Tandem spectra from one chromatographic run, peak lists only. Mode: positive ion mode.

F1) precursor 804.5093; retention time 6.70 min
105.0698 7
200.1055 10
218.1156 24
220.1674 11
228.1015 52
228.1596 8
238.1839 9
246.1150 22
262.1438 37
263.1490 11
284.0679 7
297.2138 10
331.1638 44
331.2014 100
332.1681 9
332.2028 24
359.1980 25
360.2139 9
366.2947 7
387.1945 13
422.3010 11
438.2916 7
444.2471 99
445.2495 33
543.3170 14
624.3998 7
802.4951 15
804.5150 9

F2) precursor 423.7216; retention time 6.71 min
154.0607 9
193.0436 7
196.1327 15
202.1608 7
216.9250 7
220.1709 13
230.0859 9
236.1157 9
239.1552 8
244.0818 10
309.1067 8
319.1921 7
335.1633 10
353.1666 7
355.2148 8
365.6846 8
366.2832 7
379.2166 7
385.1990 8
390.1783 7
401.1697 9
404.1429 7
415.2701 7
417.2076 13
418.2055 11
421.3016 10
421.7255 7
423.7191 100

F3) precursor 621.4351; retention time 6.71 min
128.0680 5
149.0615 6
164.1484 7
169.0896 6
177.1135 8
220.9405 5
268.9951 5
282.9088 6
290.1903 5
341.2661 8
344.7668 5
352.1428 5
352.8899 6
361.9399 6
448.6558 7
450.3347 6
459.4113 6
540.3096 5
556.1359 6
560.3748 6
563.0627 6
591.4324 7
591.9351 8
593.4512 6
613.2634 6
619.4466 14
619.9133 8
621.4319 100

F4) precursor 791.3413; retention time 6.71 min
95.0829 8
228.1073 10
241.1099 9
270.9796 8
288.9240 8
309.9327 8
311.1950 8
335.1883 7
381.2301 8
385.3943 9
394.1973 8
425.7310 8
479.1464 10
490.2414 7
547.2739 7
579.2013 7
613.3619 7
629.4013 7
676.2515 24
677.2656 15
678.2555 56
679.2593 15
691.4789 7
721.0937 8
745.4347 7
788.5096 13
789.3358 93
791.3380 100

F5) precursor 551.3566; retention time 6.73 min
118.9570 7
120.9968 8
211.1440 6
270.3116 7
272.9119 7
276.1260 6
288.1296 6
298.2097 6
305.9035 8
305.9731 7
340.1457 11
355.2558 7
371.2422 7
395.0705 8
423.2219 6
425.2179 5
448.7945 7
466.2511 6
466.9688 6
471.1487 7
525.2964 8
533.3713 6
549.0389 6
549.1506 6
549.2254 6
549.3354 4
551.3535 100

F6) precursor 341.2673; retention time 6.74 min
106.0864 28
111.0800 5
133.0671 5
138.1667 6
177.1573 6
190.9042 5
203.0953 7
227.1256 5
239.2411 8
249.1496 6
252.1547 6
270.9859 5
276.0401 7
277.2115 6
279.0099 7
283.2641 11
293.2161 5
295.0092 5
299.2035 5
302.8869 6
305.9975 7
311.3492 6
318.9360 5
324.6967 6
339.1117 5
339.2216 6
339.2509 5
341.2683 100

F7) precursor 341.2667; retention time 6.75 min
106.0823 16
133.0648 12
147.0302 7
154.0577 7
169.1023 7
196.1046 8
207.0986 9
224.0833 9
230.1521 7
267.2746 7
283.2733 11
321.2390 7
326.3100 11
339.1922 8
339.2910 8
339.3791 9
341.2633 100

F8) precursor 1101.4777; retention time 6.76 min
135.0506 6
158.9615 6
263.1563 7
385.1322 6
482.1994 6
486.8725 6
557.2174 11
567.1486 6
567.2368 7
626.2499 6
643.2535 10
653.2719 9
693.8345 7
729.2811 7
739.3051 8
740.3034 7
747.7825 6
815.3474 11
825.3607 6
826.3469 7
901.3602 8
911.3770 10
930.7357 7
997.3926 8
998.4460 6
1002.9711 6
1085.4115 6
1101.4690 100

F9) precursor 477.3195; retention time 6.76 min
127.0366 9
134.1134 9
177.1572 8
199.0919 8
212.1802 9
215.0475 9
221.9795 8
272.1793 8
307.2272 8
318.1263 9
331.1785 8
339.3901 10
344.1756 8
351.2059 9
377.1500 8
384.7341 10
398.1134 8
409.1296 9
413.1195 9
424.7048 10
435.0798 10
442.2857 21
443.2973 8
474.4152 20
475.3287 8
475.4120 37
475.8112 8
477.3174 100

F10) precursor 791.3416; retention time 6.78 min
333.1744 3
676.2543 32
677.2572 9
678.2530 23
679.2596 9
680.2549 3
789.3391 75
791.3367 100

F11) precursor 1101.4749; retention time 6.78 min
158.9642 7
191.1050 7
226.9548 7
281.0958 7
299.1110 7
325.1667 6
367.1348 10
369.1370 6
395.1577 7
396.1629 7
424.8651 6
453.1725 9
471.1898 6
567.2438 9
653.2731 12
654.2784 7
711.3050 8
729.2851 9
815.3371 7
911.3819 7
932.7589 6
951.6485 6
977.4589 6
997.4323 7
1051.1422 6
1058.5219 6
1059.8945 7
1101.4645 100

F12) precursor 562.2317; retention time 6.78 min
95.0480 24
148.0769 26
158.0398 27
226.9496 26
229.0127 23
231.0919 27
266.8424 24
286.3325 26
292.0999 24
298.9250 23
304.3050 25
309.1346 25
330.1910 23
335.2137 23
342.1818 23
403.2394 25
411.1366 26
453.1806 23
471.1834 25
475.1522 23
543.1622 27
543.4106 31
559.2192 56
559.7165 82
560.2330 28
560.4265 36
560.7288 25
562.2299 100

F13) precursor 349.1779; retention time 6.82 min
114.0906 7
121.0236 7
156.0926 10
163.1050 7
166.1224 9
177.1338 10
217.1245 12
220.1606 10
227.0540 8
249.1123 8
249.1500 8
260.1733 8
261.1446 14
265.1456 9
270.3168 10
274.1760 9
278.1901 7
291.1302 13
303.0918 7
307.2383 11
309.2994 9
310.1993 8
314.1929 8
318.2156 9
327.9340 9
333.2789 12
347.2060 8
349.1776 100

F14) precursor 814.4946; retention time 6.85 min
114.1268 6
132.9504 7
226.9492 6
249.0559 6
263.1796 6
298.9220 6
451.2436 6
549.2640 5
565.3205 6
597.2728 5
601.3155 6
609.1324 6
641.4492 6
669.3970 6
690.3732 9
695.4338 8
695.4777 6
696.4435 6
698.7873 6
718.2658 6
730.3298 5
752.4947 12
753.5094 10
771.4648 7
810.9657 6
811.4906 6
812.4990 6
814.4933 100

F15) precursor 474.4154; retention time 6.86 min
97.9978 19
106.9505 19
133.0858 23
142.9364 19
145.0326 30
153.0599 26
193.0909 20
214.0804 21
225.1782 20
236.1558 24
242.9210 19
245.1433 20
259.1635 18
292.1429 19
293.1742 16
307.1513 18
337.1667 19
338.1630 20
341.1673 20
350.2305 17
353.1334 18
401.1173 17
409.0743 19
429.1953 20
439.6542 25
456.7335 20
472.2992 18
474.4113 100

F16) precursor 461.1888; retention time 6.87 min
251.1831 4
263.0634 5
263.1215 5
275.0961 4
288.9313 5
298.8911 5
315.8882 5
321.6893 4
337.1497 5
356.1190 100
357.1216 30
358.1162 9
359.1277 6
365.2982 5
369.8758 4
398.4162 4
420.2565 6
426.7709 5
428.0008 4
447.0733 5
448.6523 4
459.2873 4
461.1852 9

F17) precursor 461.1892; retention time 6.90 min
130.0481 4
147.1125 4
220.9347 4
221.0974 5
246.1940 6
283.1800 4
285.1891 6
303.9409 4
342.0422 4
349.1661 5
356.1173 100
357.1186 30
358.1158 16
359.1207 4
359.2198 5
364.2110 4
368.2623 4
377.1776 5
378.6900 5
379.1509 5
419.2736 5
420.2886 5
422.2284 5
423.2306 5
429.0588 4
458.3155 10
458.7252 5
459.3263 6

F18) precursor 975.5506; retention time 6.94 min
158.9667 11
226.9519 12
288.9207 16
294.9411 11
357.1660 14
363.1371 10
397.7249 11
412.1741 11
445.2906 10
457.8731 11
477.1581 18
519.2068 14
535.1943 23
537.2125 15
550.1775 10
560.8600 14
606.3945 11
607.2234 23
662.2681 11
691.3907 12
701.3447 10
743.3503 16
761.3589 12
762.3629 21
787.4166 23
843.3974 11
886.6270 14
975.5585 100

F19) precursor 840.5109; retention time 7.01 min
205.0112 6
226.9530 8
293.1842 6
301.0895 7
311.0724 7
315.0929 6
325.2281 6
343.2393 6
347.2022 6
365.2219 5
379.7053 6
415.2833 6
419.0416 8
422.1304 7
449.7526 6
466.2862 8
521.0376 6
605.2638 7
627.2324 7
693.0814 8
718.4059 8
721.4424 9
722.4395 7
748.7799 6
794.2132 5
832.4897 6
836.4819 6
840.5085 100

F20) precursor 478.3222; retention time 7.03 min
137.9706 17
153.1238 16
155.0750 19
180.0960 14
250.0584 15
284.0345 17
290.1973 15
295.1498 16
316.0931 16
325.1635 14
338.1676 14
340.7667 15
341.2149 16
343.1749 19
343.2245 15
345.2845 18
366.3064 14
377.1932 17
381.2654 15
391.1814 14
424.7302 17
430.3499 18
457.2113 20
462.9368 15
470.2731 16
475.3956 17
475.4278 14
478.3200 100

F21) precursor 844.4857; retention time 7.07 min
194.0899 7
209.1280 9
226.9428 9
229.0488 9
264.0060 8
266.1278 8
307.1751 7
329.1650 9
355.1022 9
361.2058 9
373.1617 10
477.2144 8
499.7632 8
648.8110 11
652.9785 10
719.4008 9
722.3679 9
727.3943 9
727.8894 8
728.4160 9
734.5070 9
750.4623 7
778.0291 7
826.2260 7
840.4658 8
841.5128 11
842.5233 12
844.4806 100

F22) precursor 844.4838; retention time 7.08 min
158.9619 9
184.0695 7
226.9537 16
305.1355 7
321.2397 7
354.1660 7
386.8883 7
405.1881 7
416.6828 10
447.1993 7
467.2492 7
512.1472 8
574.0746 7
597.3420 7
662.3783 7
673.3354 7
685.3718 7
713.3823 7
714.3836 7
714.8304 7
727.4042 12
761.5030 7
790.2709 8
816.4993 7
839.9755 8
840.5136 12
841.5165 23
844.4825 100

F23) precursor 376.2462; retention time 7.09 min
136.1073 6
150.0959 7
158.9694 7
205.0968 6
205.9011 7
225.1573 8
263.1279 6
264.1229 6
268.2976 6
289.2187 9
291.1880 6
292.8846 7
297.1804 7
300.8100 7
316.2454 10
317.1341 7
322.8786 6
374.2507 8
374.3162 6
376.2448 100

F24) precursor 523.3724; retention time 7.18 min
127.0164 9
171.0590 9
194.1897 9
205.0993 9
233.0925 10
239.1644 14
263.1404 12
271.8842 12
272.9943 8
273.1789 100
274.1494 10
274.1859 37
275.1946 14
302.7175 12
306.2170 9
327.1467 8
345.2582 11
372.3243 9
386.1954 9
413.2129 10
443.1812 10
453.1765 9
458.0732 9
472.3201 11
480.3578 10
507.4924 9
521.3464 16
523.3730 84

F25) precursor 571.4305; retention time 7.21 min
149.1029 7
165.0930 8
166.9337 7
175.0743 8
184.0127 9
213.0510 8
236.2106 8
267.1689 8
270.3284 7
273.1457 8
273.1823 100
274.1880 17
275.1871 9
293.0888 7
295.0712 8
321.2390 78
322.1139 8
322.2415 32
324.2564 7
328.1482 8
337.0927 9
345.1769 9
350.1819 9
362.2772 7
363.1828 7
431.2253 8
524.3126 8
528.3340 7

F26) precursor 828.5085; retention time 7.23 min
159.1122 7
194.1425 7
200.1206 6
226.9548 7
251.0691 6
401.1405 7
417.2306 6
483.3538 6
499.1762 6
509.2957 6
580.3836 7
586.3474 6
598.1569 8
610.2809 6
639.3484 6
681.3554 6
698.3337 6
699.3599 6
704.3937 10
709.4457 10
733.4073 10
762.0151 6
766.5015 6
784.4708 8
824.4597 6
824.5739 6
826.5691 15
828.5084 100

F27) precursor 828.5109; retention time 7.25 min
126.9760 2
195.1168 2
234.1142 2
243.9512 2
285.1015 2
371.1504 2
389.2629 2
405.2555 2
448.2385 2
458.3967 2
585.3286 2
595.2408 2
614.3737 3
642.3936 2
665.4019 2
700.4121 2
704.3796 5
705.3912 2
709.4460 4
710.4506 4
766.4996 4
773.6232 2
810.4914 2
811.5001 2
812.2395 2
823.2661 2
825.4711 2
828.5063 100

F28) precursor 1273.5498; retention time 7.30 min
158.9592 5
173.0738 5
195.0641 6
226.9549 5
280.2645 5
453.1646 6
471.1836 6
540.2172 5
557.2194 6
620.1660 5
643.2335 5
652.3333 5
669.2880 5
729.2928 9
740.3347 6
768.3586 5
817.3400 6
825.3510 8
826.3623 6
828.4067 6
880.7125 6
940.3643 5
997.4259 6
998.4272 8
1083.4667 7
1159.4946 5
1270.7694 5
1273.5464 100

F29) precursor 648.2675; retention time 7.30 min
168.0485 11
173.0764 10
180.1626 11
222.1606 9
281.0987 13
287.0973 11
292.1090 11
299.1521 11
301.1134 11
315.0840 17
337.2296 39
338.2332 13
378.6608 13
453.1709 10
467.1971 10
471.1918 13
504.1810 10
550.7937 11
553.7300 10
567.2440 11
592.2837 9
612.7511 21
615.9122 10
625.2413 13
645.2637 18
645.7523 16
646.4568 14
648.2651 100

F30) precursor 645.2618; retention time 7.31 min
123.0784 32
155.0714 32
167.0441 30
201.0562 34
210.0653 38
275.1650 38
278.0906 40
292.0998 33
293.1159 39
299.1074 34
327.1431 29
329.2048 29
337.2422 31
362.9172 28
367.1365 48
368.2355 33
380.2014 32
385.1424 28
388.7451 31
401.2682 29
417.1292 33
470.1390 38
478.7545 37
485.6927 29
510.1898 37
549.2166 30
596.7712 31
645.2570 100

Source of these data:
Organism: Cyanobacteria
MS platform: maXis
Preparation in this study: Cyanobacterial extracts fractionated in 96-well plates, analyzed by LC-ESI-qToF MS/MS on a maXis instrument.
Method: LC-ESI-qToF MS/MS, maXis
Title: Cyanobacteria
Accession: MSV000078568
